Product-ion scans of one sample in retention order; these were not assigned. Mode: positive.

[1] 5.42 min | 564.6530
129.102  0.25, 131.059  0.25, 133.086  1.00, 144.077  0.76, 155.099  0.25, 166.088  0.37, 177.111  0.45, 196.080  0.31, 240.108  0.26, 243.116  0.32

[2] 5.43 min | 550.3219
102.066  0.25, 124.080  0.19, 131.055  0.19, 133.086  1.00, 134.086  0.18, 144.077  0.35, 146.091  0.21, 155.099  0.30, 177.112  0.37, 188.102  0.19

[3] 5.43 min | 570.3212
102.067  0.49, 133.086  1.00, 139.033  0.62, 144.079  1.00, 166.088  0.49, 177.111  0.89, 178.113  0.55, 210.112  0.58, 419.220  0.50, 437.239  0.52

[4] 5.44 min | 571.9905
102.065  0.26, 124.080  0.26, 133.086  0.68, 144.075  0.43, 166.090  0.32, 177.112  0.36, 221.137  0.18, 349.179  0.22, 569.974  0.51, 570.302  1.00

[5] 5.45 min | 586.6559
110.073  0.05, 144.076  0.10, 166.087  0.04, 177.111  0.11, 210.115  0.05, 254.138  0.06, 525.288  0.05, 584.649  0.22, 584.983  0.19, 586.656  1.00

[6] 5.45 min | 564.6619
102.065  0.19, 111.071  0.17, 124.081  0.17, 133.085  1.00, 144.073  0.29, 146.093  0.27, 155.097  0.22, 166.088  0.15, 177.110  0.43, 210.113  0.17

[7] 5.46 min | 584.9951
131.061  0.48, 133.085  0.45, 144.079  0.53, 155.097  0.44, 161.047  0.48, 166.089  0.84, 177.112  1.00, 188.102  0.49, 210.113  0.52, 221.137  0.61

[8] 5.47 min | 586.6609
124.080  0.11, 133.085  0.27, 144.076  0.25, 166.088  0.16, 177.111  0.23, 221.137  0.07, 525.287  0.07, 584.646  0.25, 584.984  0.22, 586.657  1.00

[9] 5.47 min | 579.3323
102.067  0.29, 124.080  0.43, 131.070  0.27, 133.086  1.00, 144.077  0.76, 177.111  0.92, 188.102  0.25, 196.090  0.24, 210.120  0.22, 557.306  0.22

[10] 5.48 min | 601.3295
89.059  0.04, 133.085  0.05, 144.076  0.16, 166.090  0.08, 177.110  0.05, 188.103  0.04, 233.076  0.04, 599.324  0.31, 599.659  0.25, 601.333  1.00

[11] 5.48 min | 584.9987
133.084  1.00, 138.033  0.15, 144.076  0.61, 146.091  0.23, 155.098  0.19, 166.087  0.30, 177.113  0.43, 221.136  0.26, 525.289  0.20, 569.982  0.15

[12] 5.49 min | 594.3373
131.057  0.17, 133.086  1.00, 144.075  0.60, 152.058  0.24, 174.071  0.17, 177.111  0.69, 188.098  0.25, 221.135  0.25, 331.170  0.18, 481.268  0.21

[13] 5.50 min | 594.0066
102.067  0.33, 124.080  0.35, 131.064  0.29, 133.085  0.88, 137.064  0.30, 144.076  0.52, 155.094  0.29, 166.087  0.35, 177.112  1.00, 188.103  0.41

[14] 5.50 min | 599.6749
102.068  0.35, 124.079  0.55, 133.084  0.99, 144.076  1.00, 146.088  0.42, 166.088  0.52, 177.111  0.58, 221.139  0.37, 435.212  0.30, 481.259  0.31

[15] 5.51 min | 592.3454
102.067  0.34, 124.080  0.57, 133.085  1.00, 144.076  0.75, 166.089  0.46, 168.105  0.25, 177.111  0.75, 188.104  0.29, 210.113  0.31, 221.137  0.36

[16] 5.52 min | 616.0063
133.083  0.19, 144.075  0.14, 155.098  0.07, 166.087  0.06, 177.113  0.07, 188.101  0.10, 232.124  0.07, 614.000  0.23, 614.333  0.27, 616.009  1.00

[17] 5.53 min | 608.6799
102.067  0.37, 124.082  0.38, 133.085  0.94, 144.075  0.51, 146.091  0.66, 155.096  0.44, 166.089  0.62, 177.110  1.00, 188.102  0.54, 210.117  0.33

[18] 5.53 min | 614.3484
102.067  0.48, 124.082  0.36, 133.087  1.00, 139.031  0.27, 144.078  0.26, 146.094  0.33, 166.090  0.89, 177.111  0.85, 188.101  0.32, 210.114  0.26

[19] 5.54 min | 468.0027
131.060  0.78, 133.086  0.76, 140.030  0.85, 144.075  0.60, 145.015  0.68, 163.026  0.61, 207.057  0.88, 210.112  0.63, 233.070  1.00, 466.245  0.63

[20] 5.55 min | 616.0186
102.068  0.35, 124.082  0.31, 133.084  0.99, 144.074  0.54, 177.111  1.00, 190.121  0.35, 221.139  0.31, 349.176  0.35, 614.000  0.80, 614.337  0.71

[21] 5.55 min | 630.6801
133.084  0.14, 144.076  0.13, 166.088  0.11, 177.112  0.07, 210.113  0.05, 218.099  0.05, 221.137  0.07, 628.678  0.30, 629.009  0.25, 630.682  1.00

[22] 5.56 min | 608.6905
102.067  0.30, 113.067  0.21, 124.081  0.46, 133.085  0.66, 134.087  0.30, 144.076  0.36, 155.100  0.21, 177.111  1.00, 221.136  0.20, 507.272  0.18

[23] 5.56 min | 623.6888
133.085  0.02, 393.972  0.04, 413.978  0.02, 415.971  0.03, 455.983  0.04, 475.994  0.03, 477.989  0.06, 540.005  0.13, 558.015  0.05, 622.029  1.00

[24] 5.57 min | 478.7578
102.070  0.68, 124.081  0.54, 133.087  0.90, 144.076  1.00, 166.082  0.62, 174.073  0.84, 177.113  0.82, 419.227  0.72, 477.252  0.63, 478.753  0.60

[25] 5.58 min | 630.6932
102.067  0.45, 133.086  0.87, 144.076  0.86, 168.104  0.29, 177.110  1.00, 188.100  0.24, 221.137  0.27, 481.265  0.25, 628.673  0.67, 629.014  0.55

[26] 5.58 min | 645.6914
133.085  0.11, 144.076  0.12, 166.087  0.07, 177.114  0.07, 188.105  0.06, 210.115  0.07, 643.354  0.23, 643.688  0.20, 644.014  0.16, 645.691  1.00

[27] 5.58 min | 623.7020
133.085  0.03, 393.971  0.02, 413.975  0.02, 455.984  0.03, 475.995  0.03, 477.987  0.05, 540.005  0.12, 541.006  0.02, 558.016  0.04, 622.029  1.00

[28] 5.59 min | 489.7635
131.058  0.67, 133.083  0.60, 144.076  0.45, 177.111  0.76, 196.080  0.55, 207.053  0.87, 233.071  0.64, 240.111  0.45, 488.260  0.70, 489.762  1.00

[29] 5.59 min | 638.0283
102.068  0.41, 124.079  0.49, 133.085  1.00, 144.076  0.30, 146.093  0.37, 166.089  0.29, 177.110  0.89, 188.102  0.18, 616.031  0.19, 621.322  0.19

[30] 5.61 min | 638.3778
102.066  0.26, 124.080  0.23, 129.102  0.17, 133.085  1.00, 144.075  0.53, 146.093  0.19, 155.099  0.25, 166.089  0.25, 177.112  0.50, 602.019  0.24

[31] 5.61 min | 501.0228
133.084  0.54, 144.077  0.52, 166.088  0.90, 188.110  0.50, 196.084  0.57, 233.068  0.62, 251.080  0.49, 277.090  0.52, 499.268  1.00, 501.025  0.68

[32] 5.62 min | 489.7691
102.066  0.39, 131.057  0.32, 133.086  1.00, 139.037  0.29, 161.069  0.28, 166.091  0.29, 177.112  0.82, 196.083  0.35, 233.064  0.37, 251.081  0.36

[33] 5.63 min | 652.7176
102.067  0.28, 124.081  0.30, 133.085  1.00, 144.076  0.28, 146.093  0.26, 155.096  0.21, 166.091  0.33, 177.112  0.40, 188.102  0.15, 221.135  0.18

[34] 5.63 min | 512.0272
133.085  0.62, 140.029  0.29, 144.075  0.44, 166.088  0.45, 174.067  0.44, 177.113  0.38, 277.093  0.29, 510.276  1.00, 510.523  0.93, 512.031  0.99

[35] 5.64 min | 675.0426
129.104  0.07, 133.086  0.12, 144.074  0.12, 166.090  0.11, 177.112  0.14, 188.101  0.12, 672.706  0.11, 673.037  0.18, 673.379  0.15, 675.045  1.00

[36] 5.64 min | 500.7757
102.068  0.64, 124.081  0.57, 133.085  1.00, 144.076  0.62, 146.093  0.34, 174.073  0.46, 177.112  0.49, 188.100  0.34, 233.069  0.37, 499.261  0.45

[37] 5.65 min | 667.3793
102.068  0.18, 124.081  0.32, 133.085  1.00, 144.077  0.34, 146.097  0.17, 155.098  0.24, 166.088  0.39, 177.112  0.65, 221.137  0.22, 622.029  0.44

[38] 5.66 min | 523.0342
139.031  0.35, 144.076  0.27, 166.088  0.49, 177.109  0.22, 189.045  0.23, 233.067  0.38, 277.097  0.48, 521.277  0.74, 521.529  0.86, 523.036  1.00

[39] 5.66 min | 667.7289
102.068  0.51, 129.098  0.21, 133.086  1.00, 144.077  0.40, 155.094  0.30, 166.091  0.25, 177.110  0.57, 195.085  0.22, 221.137  0.33, 622.024  0.36

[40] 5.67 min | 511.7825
124.078  0.74, 131.061  0.31, 133.084  1.00, 144.076  0.43, 146.092  0.40, 166.088  0.45, 174.068  0.40, 177.112  0.46, 437.241  0.32, 510.277  0.47

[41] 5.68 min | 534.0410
144.077  0.47, 166.089  0.70, 177.110  0.64, 188.101  0.86, 196.083  0.43, 233.070  0.49, 321.121  0.50, 532.286  0.63, 532.540  0.79, 534.042  1.00

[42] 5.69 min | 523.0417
124.078  0.37, 131.056  0.27, 133.085  1.00, 137.063  0.31, 144.075  0.68, 166.087  0.27, 177.111  0.38, 188.101  0.39, 233.069  0.38, 523.037  0.55

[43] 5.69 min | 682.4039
102.067  0.54, 124.080  0.42, 133.086  1.00, 144.076  0.59, 146.094  0.51, 177.110  0.65, 188.103  0.59, 221.142  0.36, 622.023  0.99, 623.034  0.44

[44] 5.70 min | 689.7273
102.068  0.17, 133.086  0.12, 144.077  0.20, 177.112  0.37, 188.099  0.11, 210.120  0.17, 622.019  0.15, 687.381  0.12, 687.720  0.23, 689.719  1.00

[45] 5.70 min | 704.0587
129.101  0.14, 133.086  0.24, 144.076  0.21, 177.113  0.27, 188.101  0.20, 232.126  0.14, 644.012  0.23, 702.058  0.16, 702.394  0.17, 704.061  1.00

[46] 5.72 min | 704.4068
129.101  0.56, 133.085  0.53, 144.077  0.66, 166.089  0.45, 177.114  0.46, 260.107  0.58, 644.008  0.59, 702.052  0.51, 702.401  1.00, 702.714  0.40

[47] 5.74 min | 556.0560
133.086  0.69, 138.033  0.30, 144.075  0.73, 166.089  0.72, 177.111  0.82, 188.102  0.56, 251.076  0.34, 554.300  0.63, 554.551  0.85, 556.054  1.00

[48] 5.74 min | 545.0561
102.066  0.33, 124.078  0.26, 133.086  0.91, 144.076  0.37, 166.090  0.25, 177.112  0.58, 188.102  0.31, 196.085  0.41, 543.541  0.25, 545.052  1.00

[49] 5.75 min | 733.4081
110.070  0.18, 133.084  0.28, 136.076  0.13, 144.077  0.14, 166.088  0.16, 177.112  0.25, 190.116  0.13, 277.093  0.13, 644.025  0.16, 733.411  1.00

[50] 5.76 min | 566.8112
102.067  0.34, 133.086  0.67, 144.076  0.53, 146.094  0.33, 166.088  0.86, 177.111  0.73, 189.042  0.33, 233.073  0.35, 565.309  0.66, 566.810  1.00

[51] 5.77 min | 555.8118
102.067  0.48, 124.080  0.40, 131.058  0.28, 133.085  1.00, 144.075  0.27, 146.093  0.26, 155.097  0.22, 177.112  0.44, 233.070  0.25, 554.300  0.19

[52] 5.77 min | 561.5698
102.066  0.42, 133.085  1.00, 137.061  0.21, 144.076  0.55, 146.093  0.21, 166.088  0.27, 168.105  0.20, 177.112  0.90, 196.084  0.26, 233.070  0.28

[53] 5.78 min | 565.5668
102.067  0.30, 124.080  0.43, 133.085  1.00, 144.078  0.74, 146.091  0.45, 166.089  0.39, 174.073  0.37, 177.113  0.62, 188.105  0.44, 190.120  0.30

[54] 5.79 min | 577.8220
102.067  0.36, 124.079  0.31, 133.085  0.76, 144.075  0.51, 166.089  0.64, 177.112  0.68, 210.113  0.26, 240.113  0.29, 576.311  0.35, 577.818  1.00

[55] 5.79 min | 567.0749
102.067  0.58, 124.080  0.59, 133.085  1.00, 144.077  0.38, 146.094  0.27, 155.096  0.30, 166.088  0.31, 177.111  0.85, 565.302  0.35, 565.557  0.28

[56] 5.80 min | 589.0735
133.086  0.39, 144.077  0.26, 166.090  0.14, 177.110  0.31, 188.102  0.19, 221.120  0.13, 233.069  0.15, 587.321  0.42, 587.566  0.43, 589.073  1.00

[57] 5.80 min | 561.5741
102.065  0.25, 124.076  0.33, 131.060  0.37, 133.085  1.00, 144.074  0.63, 166.086  0.44, 168.106  0.24, 177.112  0.43, 218.097  0.30, 221.135  0.47

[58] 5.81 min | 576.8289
102.067  0.54, 124.080  0.40, 133.085  1.00, 144.075  0.47, 146.092  0.29, 155.099  0.22, 166.089  0.27, 177.112  0.52, 188.100  0.20, 221.139  0.37

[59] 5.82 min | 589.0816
102.067  0.23, 131.061  0.22, 133.084  1.00, 144.075  0.60, 146.094  0.24, 166.088  0.45, 177.111  0.50, 587.321  0.23, 587.568  0.24, 589.078  0.56

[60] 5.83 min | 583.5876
102.065  0.39, 124.080  0.67, 133.086  0.95, 144.075  0.69, 155.100  0.42, 166.088  0.51, 177.111  1.00, 188.101  0.49, 210.114  0.46, 221.138  0.34

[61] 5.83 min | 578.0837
102.068  0.56, 124.082  0.30, 133.086  1.00, 139.029  0.27, 144.074  0.46, 146.094  0.21, 166.090  0.29, 177.114  0.57, 196.086  0.21, 576.316  0.28

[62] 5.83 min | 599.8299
102.067  0.27, 124.078  0.19, 133.085  0.56, 144.076  0.47, 146.094  0.32, 166.088  0.39, 177.111  0.71, 196.084  0.21, 221.137  0.23, 599.829  1.00

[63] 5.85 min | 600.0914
102.068  0.40, 124.080  0.25, 133.086  1.00, 144.077  0.34, 146.093  0.40, 166.091  0.29, 174.070  0.21, 177.110  0.50, 188.101  0.20, 221.138  0.23

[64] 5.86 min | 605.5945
124.080  0.41, 133.084  0.78, 144.074  1.00, 146.092  0.34, 166.089  0.65, 177.109  0.72, 188.100  0.40, 196.081  0.32, 210.115  0.25, 393.207  0.30

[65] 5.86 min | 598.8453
102.066  0.20, 124.080  0.25, 133.085  1.00, 144.076  0.35, 146.093  0.34, 155.100  0.29, 166.089  0.25, 177.110  0.72, 188.102  0.34, 221.135  0.25

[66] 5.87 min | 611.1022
102.067  0.30, 124.080  0.24, 133.084  1.00, 144.075  0.29, 146.093  0.32, 155.095  0.18, 166.088  0.26, 177.112  0.49, 221.136  0.16, 609.327  0.19

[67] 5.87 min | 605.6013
102.067  0.28, 124.081  0.52, 131.061  0.20, 133.085  1.00, 144.077  0.46, 146.092  0.25, 155.101  0.26, 166.088  0.38, 177.111  0.32, 221.138  0.40

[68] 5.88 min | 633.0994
124.079  0.16, 133.085  0.35, 144.076  0.45, 166.090  0.27, 177.111  0.21, 196.081  0.11, 210.116  0.16, 232.123  0.11, 631.344  0.22, 633.100  1.00

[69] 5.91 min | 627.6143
102.067  0.50, 124.081  0.41, 133.084  0.79, 144.075  0.56, 146.093  0.24, 155.096  0.24, 166.090  0.58, 177.112  1.00, 190.120  0.27, 221.137  0.24

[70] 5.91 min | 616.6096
102.067  0.44, 124.078  0.49, 133.086  1.00, 144.075  0.58, 166.087  0.43, 168.107  0.29, 177.112  0.57, 188.101  0.46, 221.116  0.34, 221.137  0.26

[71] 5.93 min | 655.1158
133.086  0.30, 144.076  0.32, 166.088  0.23, 177.111  0.35, 188.102  0.22, 221.138  0.09, 254.142  0.11, 653.355  0.16, 653.605  0.16, 655.117  1.00

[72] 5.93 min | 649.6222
102.067  0.18, 124.080  0.28, 133.085  1.00, 144.077  0.74, 146.094  0.26, 166.088  0.43, 177.111  0.70, 188.102  0.48, 210.113  0.20, 221.136  0.25

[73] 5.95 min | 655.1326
102.067  0.54, 124.080  0.49, 133.085  1.00, 144.076  0.23, 146.093  0.37, 155.097  0.26, 166.089  0.23, 168.105  0.16, 177.112  0.68, 188.102  0.21

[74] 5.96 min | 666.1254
102.068  0.47, 124.080  0.51, 133.085  1.00, 144.076  0.54, 146.093  0.34, 155.098  0.28, 166.088  0.34, 177.111  0.74, 221.137  0.31, 666.122  0.86

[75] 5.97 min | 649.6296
102.068  0.24, 124.079  0.26, 133.085  1.00, 144.076  0.44, 146.093  0.30, 166.090  0.52, 174.070  0.23, 177.110  0.74, 188.104  0.37, 221.136  0.29

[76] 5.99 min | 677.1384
102.067  0.32, 124.080  0.37, 133.085  1.00, 144.076  0.30, 146.094  0.30, 155.098  0.20, 166.089  0.26, 177.111  0.67, 188.102  0.16, 221.138  0.15

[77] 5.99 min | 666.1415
102.067  0.38, 124.080  0.33, 133.086  1.00, 144.076  0.25, 146.093  0.40, 155.098  0.18, 166.089  0.21, 177.111  0.75, 188.100  0.20, 221.137  0.17

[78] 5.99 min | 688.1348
102.067  0.25, 124.080  0.27, 133.085  0.69, 144.076  0.37, 146.094  0.18, 166.088  0.28, 177.111  0.50, 188.101  0.23, 686.376  0.17, 688.134  1.00

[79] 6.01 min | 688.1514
102.067  0.53, 124.080  0.48, 133.086  1.00, 144.077  0.34, 146.093  0.46, 155.097  0.27, 166.089  0.27, 177.112  0.85, 188.102  0.24, 221.139  0.14

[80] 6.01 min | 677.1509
102.067  0.47, 124.080  0.51, 133.086  1.00, 144.076  0.27, 146.094  0.29, 155.098  0.27, 166.090  0.28, 177.112  0.86, 188.101  0.18, 221.137  0.17

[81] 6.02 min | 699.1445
102.067  0.41, 124.079  0.30, 133.085  1.00, 144.077  0.33, 146.093  0.27, 155.097  0.21, 177.111  0.85, 188.102  0.28, 221.137  0.29, 699.139  1.00

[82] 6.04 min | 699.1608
102.067  0.32, 124.079  0.49, 133.085  1.00, 144.076  0.43, 146.093  0.25, 155.097  0.19, 166.088  0.23, 177.111  0.56, 188.101  0.24, 221.136  0.23

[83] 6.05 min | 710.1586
102.067  0.41, 124.081  0.34, 133.085  1.00, 144.076  0.32, 146.092  0.38, 155.097  0.27, 166.089  0.26, 177.111  0.63, 188.103  0.16, 221.137  0.18

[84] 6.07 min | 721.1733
102.068  0.37, 124.079  0.40, 133.085  1.00, 144.077  0.28, 146.093  0.31, 155.098  0.24, 166.090  0.21, 177.112  0.58, 188.102  0.16, 221.137  0.18

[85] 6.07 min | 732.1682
102.067  0.34, 124.080  0.33, 133.086  1.00, 144.076  0.26, 146.092  0.24, 155.098  0.20, 166.089  0.33, 177.111  0.62, 221.136  0.17, 732.160  0.85

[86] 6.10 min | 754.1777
102.067  0.22, 124.080  0.28, 133.085  1.00, 144.076  0.28, 146.092  0.25, 166.089  0.20, 177.111  0.58, 188.102  0.16, 752.671  0.19, 754.174  0.93

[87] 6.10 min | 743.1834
102.067  0.42, 124.080  0.35, 133.086  1.00, 144.076  0.31, 146.093  0.39, 155.098  0.19, 177.111  0.75, 188.102  0.22, 221.138  0.18, 232.129  0.21

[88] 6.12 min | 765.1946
102.068  0.29, 124.080  0.27, 133.085  1.00, 144.075  0.21, 146.093  0.25, 155.098  0.21, 166.088  0.21, 177.111  0.54, 221.136  0.18, 763.677  0.23

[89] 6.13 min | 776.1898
102.067  0.28, 124.080  0.41, 133.086  1.00, 146.093  0.29, 155.097  0.17, 166.089  0.20, 177.111  0.65, 221.137  0.22, 774.685  0.19, 776.187  0.82

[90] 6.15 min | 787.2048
102.067  0.35, 124.080  0.30, 133.085  1.00, 144.075  0.28, 146.092  0.22, 155.098  0.26, 166.088  0.16, 177.111  0.61, 188.101  0.18, 785.686  0.16

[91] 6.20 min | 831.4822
102.067  0.21, 124.081  0.36, 133.085  1.00, 144.076  0.26, 146.093  0.25, 155.099  0.23, 166.089  0.22, 177.111  0.66, 221.136  0.26, 831.473  0.67

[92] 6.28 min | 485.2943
102.068  0.40, 124.079  0.41, 133.086  1.00, 140.029  0.27, 174.073  0.46, 177.113  0.60, 189.042  0.30, 196.089  0.28, 218.095  0.27, 284.132  0.37

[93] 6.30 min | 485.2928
102.069  0.47, 124.080  0.52, 133.086  1.00, 152.058  0.75, 174.071  0.68, 177.111  0.74, 189.044  0.51, 196.083  0.71, 240.115  0.64, 262.120  0.49

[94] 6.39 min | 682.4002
102.067  0.41, 124.080  0.51, 133.085  1.00, 144.076  0.36, 146.094  0.29, 155.098  0.20, 166.089  0.37, 177.111  0.71, 188.102  0.38, 221.137  0.20

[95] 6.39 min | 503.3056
102.067  0.63, 124.079  0.58, 131.059  0.52, 133.086  1.00, 152.057  0.51, 174.072  0.49, 177.112  0.61, 196.084  0.52, 221.141  0.47, 233.067  0.46

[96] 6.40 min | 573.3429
102.067  0.45, 124.080  0.40, 133.085  1.00, 144.076  0.21, 146.093  0.25, 166.089  0.23, 177.111  0.51, 221.138  0.17, 233.068  0.16, 277.095  0.14

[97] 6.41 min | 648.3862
102.067  0.37, 124.080  0.48, 133.085  1.00, 144.076  0.43, 146.093  0.37, 155.098  0.17, 166.088  0.36, 177.111  0.73, 188.102  0.20, 232.127  0.15

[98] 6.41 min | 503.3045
102.067  0.69, 124.080  0.60, 133.086  1.00, 139.052  0.44, 144.075  0.52, 146.095  0.45, 152.058  0.53, 174.072  0.59, 177.111  0.66, 233.067  0.64

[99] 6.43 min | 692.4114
102.067  0.62, 124.079  0.49, 133.085  1.00, 144.076  0.54, 146.093  0.19, 166.090  0.29, 177.111  0.76, 188.102  0.26, 210.117  0.20, 221.136  0.23

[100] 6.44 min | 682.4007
102.067  0.36, 124.081  0.51, 133.085  1.00, 144.076  0.47, 146.093  0.36, 166.089  0.55, 177.111  0.63, 188.102  0.30, 210.114  0.24, 254.142  0.23

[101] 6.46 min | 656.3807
102.068  0.35, 124.079  0.63, 133.085  1.00, 144.076  0.49, 146.094  0.45, 166.089  0.49, 168.106  0.24, 177.111  0.85, 188.101  0.35, 210.115  0.26

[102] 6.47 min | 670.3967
102.067  0.59, 124.080  0.34, 133.085  0.93, 144.076  0.67, 146.093  0.34, 166.088  0.38, 177.112  1.00, 188.100  0.33, 221.136  0.29, 232.126  0.26

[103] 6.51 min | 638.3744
102.066  0.46, 124.080  0.41, 133.085  1.00, 144.075  0.30, 146.092  0.40, 166.090  0.28, 174.073  0.25, 177.112  0.63, 188.100  0.27, 221.138  0.24

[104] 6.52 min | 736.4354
102.068  0.35, 124.080  0.34, 133.085  0.66, 144.074  0.55, 155.097  0.28, 166.088  0.55, 175.094  0.34, 177.110  1.00, 188.100  0.27, 221.138  0.26

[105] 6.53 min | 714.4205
102.068  0.64, 124.079  0.96, 133.086  1.00, 144.075  0.48, 146.091  0.94, 166.089  0.54, 177.110  0.96, 188.100  0.68, 210.113  0.37, 232.129  0.48

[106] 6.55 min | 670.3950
102.067  0.50, 124.080  0.45, 133.085  1.00, 144.076  0.29, 146.093  0.24, 166.088  0.22, 177.111  0.69, 188.101  0.18, 210.115  0.24, 221.137  0.24

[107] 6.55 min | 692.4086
102.067  0.40, 124.081  0.30, 133.085  1.00, 144.076  0.32, 146.092  0.27, 155.098  0.15, 166.090  0.44, 177.111  0.67, 188.100  0.35, 221.135  0.20

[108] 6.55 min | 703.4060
102.067  0.73, 117.088  0.42, 124.079  0.85, 133.085  0.68, 144.076  0.42, 146.093  0.53, 166.084  0.33, 177.110  1.00, 188.104  0.40, 701.384  0.32

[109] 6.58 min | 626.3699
102.067  0.34, 124.079  0.33, 133.086  0.93, 144.074  0.31, 166.089  0.24, 177.111  0.49, 188.104  0.26, 233.071  0.16, 623.032  1.00, 624.025  0.39

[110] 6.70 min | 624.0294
331.954  0.02, 393.970  0.03, 455.988  0.03, 475.994  0.03, 477.990  0.04, 540.005  0.12, 541.010  0.02, 558.016  0.04, 622.029  1.00, 624.032  0.02

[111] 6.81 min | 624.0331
393.971  0.03, 413.974  0.03, 415.976  0.03, 455.986  0.04, 475.995  0.04, 477.987  0.07, 540.004  0.13, 541.013  0.03, 558.015  0.06, 622.030  1.00

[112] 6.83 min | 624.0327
393.969  0.03, 413.977  0.03, 415.971  0.03, 475.995  0.05, 477.986  0.06, 540.006  0.12, 541.004  0.03, 558.015  0.06, 622.029  1.00, 624.031  0.03

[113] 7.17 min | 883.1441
120.080  1.00, 129.102  0.83, 187.146  0.34, 215.052  0.31, 215.137  0.31, 216.098  0.48, 716.448  0.42, 716.944  0.32, 772.978  0.29, 824.003  0.41

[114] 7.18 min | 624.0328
393.971  0.04, 415.970  0.03, 455.986  0.03, 475.994  0.05, 477.988  0.06, 540.006  0.14, 541.011  0.02, 558.016  0.07, 622.028  1.00, 624.036  0.03

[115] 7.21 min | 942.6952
120.081  1.00, 129.102  0.71, 159.072  0.31, 198.088  0.31, 216.101  0.32, 239.150  0.32, 356.141  0.31, 717.455  0.30, 773.959  0.29, 823.507  0.38

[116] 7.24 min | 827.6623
120.080  1.00, 129.102  0.52, 187.074  0.36, 213.085  0.34, 215.137  0.39, 356.151  0.37, 660.409  0.34, 664.708  0.37, 716.427  0.45, 823.996  0.37

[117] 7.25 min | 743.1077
120.080  0.45, 129.104  1.00, 201.121  0.35, 227.097  0.37, 242.148  0.31, 467.806  0.31, 660.902  0.31, 716.447  0.30, 716.952  0.44, 717.441  0.33

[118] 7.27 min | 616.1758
179.124  0.11, 192.099  0.12, 264.180  0.11, 266.125  0.15, 311.978  0.12, 394.210  0.13, 498.144  0.12, 557.162  0.52, 558.169  0.33, 616.175  1.00

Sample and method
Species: Homo sapiens
Instrument: maXis
Preparation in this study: 2013 protocol into aqueous and organic fractions; UPLC-QTOF MS on a maXis instrument.
Material: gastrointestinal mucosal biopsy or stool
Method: aqueous extract, maXis
Project: Human dataset
Keywords: Human, Gastrointestinal tract
MassIVE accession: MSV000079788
